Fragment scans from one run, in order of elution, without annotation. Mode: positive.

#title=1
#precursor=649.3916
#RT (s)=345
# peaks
  649.3925[100]
  647.3846[46]
  647.4347[37]
  307.2631[34]
  629.3912[16]
  646.3900[14]
  133.0845[11]
  351.1615[10]
  646.8785[9]
  611.3817[7]
  215.1257[7]
  338.2665[6]
  95.0862[6]
  629.9027[6]
  341.1568[6]
  334.1608[6]
  89.0601[6]
  331.1470[6]
//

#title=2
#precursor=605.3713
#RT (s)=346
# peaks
  605.3672[100]
  603.3495[37]
  307.2630[18]
  602.3693[17]
  603.3928[15]
  603.8454[13]
  321.2477[11]
  263.2346[10]
  89.0562[10]
  602.8801[9]
  141.1251[7]
  585.8786[6]
  308.2673[6]
  81.0677[5]
  277.2203[5]
  235.1688[4]
  293.2109[4]
  375.1743[4]
//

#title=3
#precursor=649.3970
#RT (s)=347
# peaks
  649.3942[100]
  647.3428[61]
  647.3819[49]
  646.3850[33]
  646.8925[33]
  647.8779[33]
  307.2609[30]
  647.4579[16]
  308.2658[15]
  177.1125[9]
  629.3986[8]
  277.2227[8]
  133.0956[6]
  249.1097[6]
  629.8978[6]
  281.1275[6]
  475.2542[5]
  87.0431[5]
//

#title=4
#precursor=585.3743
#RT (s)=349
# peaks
  583.3619[100]
  583.8564[41]
  307.2643[16]
  582.3422[13]
  582.8445[6]
  264.2433[5]
  245.2249[5]
  347.2113[4]
  205.0163[4]
  463.0135[4]
//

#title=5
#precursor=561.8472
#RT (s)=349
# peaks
  561.8472[100]
  307.2664[55]
  560.3273[37]
  559.3740[26]
  559.3235[25]
  558.3360[24]
  558.8400[23]
  559.8322[18]
  89.0578[16]
  263.2392[16]
  403.2282[13]
  291.1844[12]
  518.1905[12]
  269.1468[11]
  133.0830[11]
  393.2157[11]
  306.1642[10]
  449.2445[10]
//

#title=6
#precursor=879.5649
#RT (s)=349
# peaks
  879.5638[100]
  877.5430[22]
  307.2578[9]
  875.5302[8]
  876.4591[7]
  308.2774[7]
  876.5111[7]
  877.1265[6]
  875.5841[6]
  292.1613[5]
  347.1759[5]
  837.5037[5]
  321.2435[4]
  653.3398[4]
  671.3454[4]
  811.8073[4]
  400.1610[4]
  781.5507[4]
//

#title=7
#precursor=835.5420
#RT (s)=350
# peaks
  835.5392[100]
  833.5115[19]
  833.4183[12]
  832.4905[12]
  831.5363[6]
  462.2818[6]
  831.4990[6]
  465.3013[6]
  175.1495[5]
  253.1415[5]
  831.4448[5]
  159.1224[5]
  737.5052[5]
  277.1981[5]
  215.1293[4]
  345.2073[4]
  738.4978[4]
  184.0778[4]
//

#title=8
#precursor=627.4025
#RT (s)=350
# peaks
  624.0310[100]
  625.3711[44]
  307.2647[39]
  624.3772[31]
  624.8714[23]
  625.8642[21]
  625.0358[19]
  607.3875[17]
  89.0578[14]
  81.0712[12]
  560.0208[11]
  437.2534[11]
  550.2935[10]
  269.9362[10]
  411.2446[9]
  619.8341[9]
  393.9909[9]
  508.2860[9]
//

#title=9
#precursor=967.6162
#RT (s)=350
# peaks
  967.6188[100]
  965.5980[21]
  963.5953[12]
  964.5637[8]
  215.1261[6]
  511.2864[5]
  966.0946[5]
  741.3921[4]
  365.1873[4]
  964.6284[4]
  550.6691[4]
  475.2171[4]
  716.3473[4]
  280.1665[3]
  403.1566[3]
  622.0239[3]
  684.8889[3]
  672.3591[3]
//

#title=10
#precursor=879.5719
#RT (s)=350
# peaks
  879.5633[100]
  877.5454[10]
  877.4974[9]
  781.5289[5]
  877.6090[5]
  877.0210[5]
  876.4683[5]
  875.4838[5]
  89.0593[4]
  875.5391[4]
  676.3769[4]
  876.5380[4]
  868.0411[3]
  538.3394[3]
  877.4222[3]
  525.2681[3]
  532.9897[3]
  494.3170[3]
//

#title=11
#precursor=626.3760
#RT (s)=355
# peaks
  623.0332[100]
  624.0323[22]
  626.3740[20]
  541.0081[8]
  559.0191[6]
  456.9907[5]
  622.0254[5]
  623.3646[4]
  478.9976[4]
  229.9193[4]
//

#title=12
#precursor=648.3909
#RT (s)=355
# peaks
  648.3856[100]
  646.3979[28]
  645.4092[26]
  89.0574[25]
  177.1093[17]
  323.2679[16]
  645.8861[14]
  133.0856[13]
  317.2033[10]
  489.3566[10]
  324.2634[9]
  191.0672[8]
  171.0948[8]
  371.2387[8]
  303.1109[8]
  229.1549[8]
  627.4094[8]
  157.1021[8]
//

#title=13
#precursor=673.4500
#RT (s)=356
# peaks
  673.4501[100]
  670.3981[73]
  671.4038[35]
  670.9024[25]
  671.8930[13]
  307.2613[10]
  323.2603[9]
  89.0583[8]
  669.4172[6]
  669.8782[5]
  319.1704[5]
  351.2097[5]
  168.1110[5]
  670.4753[4]
  265.1681[4]
  101.0601[4]
  638.4106[4]
  656.3828[4]
//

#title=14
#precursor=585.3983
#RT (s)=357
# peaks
  585.3972[100]
  582.3480[30]
  582.8458[19]
  583.3604[12]
  583.8553[7]
  323.2601[6]
  317.2088[3]
  183.1362[3]
  307.2601[3]
  133.0916[2]
  575.3655[2]
  309.2698[2]
  125.0909[2]
  293.0686[2]
  583.4789[2]
  177.1122[2]
  291.1977[2]
  89.0608[2]
//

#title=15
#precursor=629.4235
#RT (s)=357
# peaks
  629.4241[100]
  626.3757[46]
  627.3713[27]
  626.8769[18]
  323.2542[7]
  133.0844[6]
  351.1822[5]
  335.2262[4]
  627.8751[4]
  337.1044[4]
  177.1059[3]
  279.1912[3]
  318.2104[3]
  626.8351[3]
  612.4122[3]
  127.1113[3]
  243.2120[3]
  307.2650[3]
//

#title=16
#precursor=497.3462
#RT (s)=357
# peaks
  497.3459[100]
  494.3019[15]
  495.3295[10]
  184.0720[7]
  494.8038[6]
  446.2897[4]
  99.0784[3]
  83.0870[2]
  323.2619[2]
  464.7649[2]
  307.2686[2]
  309.2943[2]
  349.1497[2]
  89.0579[2]
  81.0324[1]
  183.1022[1]
  471.1812[1]
  133.0884[1]
//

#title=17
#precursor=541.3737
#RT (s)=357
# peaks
  541.3705[100]
  538.3219[16]
  539.3301[10]
  538.8140[6]
  323.2596[5]
  307.2606[5]
  87.0415[3]
  135.1148[2]
  308.2656[2]
  280.2375[2]
  249.1395[2]
  309.2758[2]
  464.2500[2]
  155.1029[2]
  266.0632[2]
  277.1758[2]
  302.1600[2]
  131.0798[2]
//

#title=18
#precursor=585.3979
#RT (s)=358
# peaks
  585.3966[100]
  582.3479[82]
  582.8506[55]
  583.3488[49]
  583.8511[17]
  323.2559[15]
  133.0851[11]
  89.0572[8]
  279.2352[5]
  177.1156[4]
//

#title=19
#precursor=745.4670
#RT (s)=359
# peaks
  745.4709[100]
  743.4456[39]
  742.4515[26]
  742.9352[18]
  483.3763[13]
  743.3901[12]
  227.1264[12]
  697.8747[10]
  379.1594[9]
  743.9587[9]
  207.1340[9]
  475.2828[8]
  193.1211[8]
  321.2433[8]
  189.1284[8]
  155.1036[8]
  307.2634[8]
  468.2373[8]
//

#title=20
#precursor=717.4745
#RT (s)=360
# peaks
  717.4740[100]
  715.4228[22]
  714.4264[15]
  715.4772[6]
  89.0605[6]
  715.9328[5]
  547.3307[5]
  696.9288[5]
  714.9094[5]
  214.1609[4]
  192.1398[4]
  339.2165[4]
  699.4266[4]
  702.4047[4]
  227.1336[4]
  337.0877[4]
  410.2647[4]
  165.0839[4]
//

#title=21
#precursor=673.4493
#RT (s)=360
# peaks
  673.4490[100]
  670.4073[14]
  671.4120[14]
  670.9084[8]
  307.2596[6]
  449.3020[4]
  655.3965[4]
  133.0856[4]
  467.3100[4]
  671.8727[4]
  657.3961[3]
  669.3974[3]
  485.3398[3]
  219.1110[3]
  119.0838[2]
  517.2658[2]
  627.8467[2]
  639.3975[2]
//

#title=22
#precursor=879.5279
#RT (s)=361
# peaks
  879.5270[100]
  877.5525[55]
  875.5230[10]
  876.5149[9]
  133.0866[8]
  339.2531[5]
  876.0222[4]
  618.3434[4]
  680.9460[4]
  188.9582[4]
  627.7747[4]
  131.0871[4]
  501.8033[4]
  765.4461[4]
  876.5874[4]
  193.1580[4]
  495.2749[4]
  323.2655[3]
//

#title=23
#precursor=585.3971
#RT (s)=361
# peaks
  585.3976[100]
  582.3544[9]
  583.3627[7]
  582.8450[4]
  133.0906[3]
  307.2610[3]
  558.0172[2]
  227.2001[2]
  323.2518[2]
  177.1113[2]
  492.2950[2]
  155.1105[1]
  189.0383[1]
  549.3353[1]
  582.4222[1]
  258.1508[1]
  145.0955[1]
  215.1261[1]
//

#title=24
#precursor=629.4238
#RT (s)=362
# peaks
  629.4238[100]
  627.4030[11]
  307.2650[6]
  626.8713[5]
  626.3730[4]
  627.1060[3]
  95.0842[3]
  297.1753[2]
  199.1233[2]
  151.1107[2]
  215.1314[2]
  149.0928[2]
  627.8709[2]
  191.1046[2]
  401.2282[2]
  581.9327[2]
  335.1342[2]
  625.8724[2]
//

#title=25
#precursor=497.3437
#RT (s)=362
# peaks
  497.3446[100]
  227.1985[7]
  495.3288[6]
  494.2926[4]
  495.7961[3]
  307.2581[3]
  89.0592[3]
  184.0724[2]
  232.1287[2]
  494.8022[2]
  177.1114[2]
  196.0914[1]
  228.2016[1]
  279.2330[1]
  133.0944[1]
  197.0880[1]
  443.3169[1]
  429.3508[1]
//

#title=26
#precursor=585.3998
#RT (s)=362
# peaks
  585.3958[100]
  583.3502[13]
  582.3451[5]
  582.8505[5]
  583.8452[3]
  558.0144[3]
  307.2548[3]
  177.1118[2]
  397.2309[2]
  200.1467[2]
  551.2977[2]
  543.2180[2]
  250.1790[2]
  567.3923[2]
  528.3380[2]
  531.3206[2]
  199.1412[2]
  510.2571[2]
//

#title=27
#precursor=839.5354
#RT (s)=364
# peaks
  839.5357[100]
  227.2007[4]
  835.5287[4]
  837.4967[3]
  836.5062[3]
  835.5807[3]
  837.5930[2]
  837.5500[2]
  184.0741[2]
  837.0213[2]
  651.5391[2]
  836.5944[2]
  837.9991[2]
  835.4857[2]
  177.1126[1]
  836.9492[1]
  639.3602[1]
  337.2454[1]
//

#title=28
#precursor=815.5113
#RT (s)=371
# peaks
  815.5145[100]
  812.4877[8]
  811.5002[6]
  813.4941[6]
  729.4014[4]
  812.5585[4]
  812.9888[4]
  307.2625[4]
  319.2254[3]
  812.0187[3]
  227.1277[3]
  551.3032[3]
  365.1978[3]
  811.5687[3]
  435.2198[3]
  184.0751[3]
  809.4830[3]
  285.1137[2]
//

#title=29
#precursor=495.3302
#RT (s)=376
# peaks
  495.3280[100]
  184.0730[9]
  104.1058[4]
  492.2952[3]
  121.0999[3]
  133.0832[3]
  493.3358[3]
  478.3324[2]
  492.3514[2]
  86.0955[2]
  124.0821[2]
  492.8004[2]
  493.2513[2]
  219.0511[2]
  249.0511[2]
  284.1711[2]
  89.0599[2]
  187.1420[2]
//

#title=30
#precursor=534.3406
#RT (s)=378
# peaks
  534.3368[100]
  177.1107[15]
  89.0585[14]
  531.3828[13]
  133.0851[11]
  531.3322[10]
  531.8339[8]
  221.1384[5]
  532.3893[5]
  155.1006[5]
  532.3428[5]
  523.3483[4]
  85.1013[3]
  166.0893[3]
  144.0771[3]
  199.1270[3]
  523.8523[2]
  232.1303[2]
//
